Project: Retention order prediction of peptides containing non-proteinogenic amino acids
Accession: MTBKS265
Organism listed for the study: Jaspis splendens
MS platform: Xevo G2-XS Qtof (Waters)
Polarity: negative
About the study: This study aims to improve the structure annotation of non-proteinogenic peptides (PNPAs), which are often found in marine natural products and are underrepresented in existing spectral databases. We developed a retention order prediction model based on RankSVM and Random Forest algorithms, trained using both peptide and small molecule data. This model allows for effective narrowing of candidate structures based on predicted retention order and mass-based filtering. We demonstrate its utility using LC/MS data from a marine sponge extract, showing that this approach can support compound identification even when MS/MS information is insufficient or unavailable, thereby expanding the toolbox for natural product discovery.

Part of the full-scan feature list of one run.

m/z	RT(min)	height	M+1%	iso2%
144.925	12.96	5.0e2	-	-
187.941	12.96	5.1e2	-	-
129.942	12.97	2.8e2	-	-
257.860	12.97	2.7e2	-	-
217.853	12.97	3.4e2	-	-
129.937	12.97	3.2e2	-	-
144.920	12.97	3.9e2	-	-
172.864	12.97	3.8e2	-	-
317.781	12.97	2.7e2	-	-
102.947	12.98	4.8e2	-	-
231.935	12.98	4.7e2	-	-
190.930	12.98	3.6e2	-	-
187.952	13.01	2.9e2	-	-
100.937	13.02	5.2e2	-	-
307.859	13.02	3.0e2	-	-
129.939	13.02	2.6e2	-	-
145.929	13.03	2.6e2	-	-
187.940	13.04	4.0e2	-	-
190.928	13.04	3.0e2	-	-
190.928	13.06	4.9e2	-	-
145.931	13.07	5.7e2	-	-
146.944	13.07	4.2e2	-	-
217.863	13.07	3.6e2	-	-
307.865	13.07	4.6e2	-	-
217.859	13.07	3.3e2	-	-
101.944	13.08	2.9e2	-	-
173.874	13.08	3.3e2	-	-
307.854	13.08	4.5e2	-	-
145.937	13.08	2.9e2	-	-
235.926	13.08	2.9e2	-	-
145.932	13.09	4.2e2	-	-
187.944	13.09	4.0e2	-	-
101.940	13.09	3.3e2	-	-
145.927	13.10	3.2e2	-	-
303.866	13.10	2.6e2	-	-
262.856	13.11	3.0e2	-	-
344.864	13.11	2.8e2	-	-
263.865	13.12	3.4e2	-	-
217.865	13.12	4.2e2	-	-
146.937	13.12	7.4e2	6	-
146.944	13.12	4.7e2	-	-
101.943	13.12	4.0e2	-	-
231.933	13.13	2.8e2	-	-
116.929	13.13	6.4e2	-	-
235.928	13.13	2.8e2	-	-
352.854	13.14	4.6e2	-	-
157.931	13.14	2.7e2	-	-
217.852	13.14	2.7e2	-	-
102.949	13.14	7.3e2	-	-
263.860	13.15	3.1e2	-	-
101.941	13.15	4.5e2	-	-
307.855	13.15	6.6e2	-	-
352.859	13.16	3.4e2	-	-
217.863	13.16	3.1e2	-	-
116.932	13.16	3.8e2	-	-
145.929	13.16	4.7e2	-	-
173.870	13.16	2.6e2	-	-
101.945	13.17	2.6e2	-	-
263.867	13.18	3.8e2	-	-
307.858	13.18	7.4e2	-	-
217.866	13.18	3.4e2	-	-
145.937	13.18	3.7e2	-	-
187.942	13.18	3.2e2	-	-
307.865	13.19	3.8e2	-	-
190.928	13.19	4.9e2	-	-
146.932	13.20	3.3e2	-	-
146.946	13.20	3.8e2	-	-
235.923	13.20	3.8e2	-	-
116.932	13.21	3.6e2	-	-
217.865	13.22	3.4e2	-	-
235.930	13.23	3.4e2	-	-
263.862	13.23	3.0e2	-	-
102.948	13.23	5.4e2	-	-
146.937	13.23	7.4e2	9	-
235.930	13.25	3.8e2	-	-
146.938	13.25	6.9e2	-	-
102.945	13.25	5.5e2	7	-
217.858	13.25	2.7e2	-	-
352.856	13.26	4.9e2	16	-
263.868	13.26	4.4e2	-	-
102.950	13.26	6.6e2	-	-
116.927	13.26	4.0e2	-	-
146.941	13.27	6.6e2	-	-
116.931	13.27	4.0e2	-	-
263.863	13.27	3.0e2	-	-
235.927	13.28	4.7e2	-	-
352.860	13.29	4.3e2	-	-
262.859	13.29	2.6e2	-	-
263.868	13.30	4.0e2	-	-
307.856	13.30	7.0e2	-	-
235.918	13.31	3.6e2	-	-
101.940	13.31	5.3e2	-	-
263.871	13.31	5.3e2	-	-
146.934	13.32	3.7e2	-	-
352.862	13.32	5.5e2	24	-
235.930	13.33	4.5e2	-	-
207.929	13.33	2.6e2	-	-
190.928	13.33	5.1e2	-	-
307.860	13.33	6.3e2	-	-
145.930	13.33	6.0e2	-	-
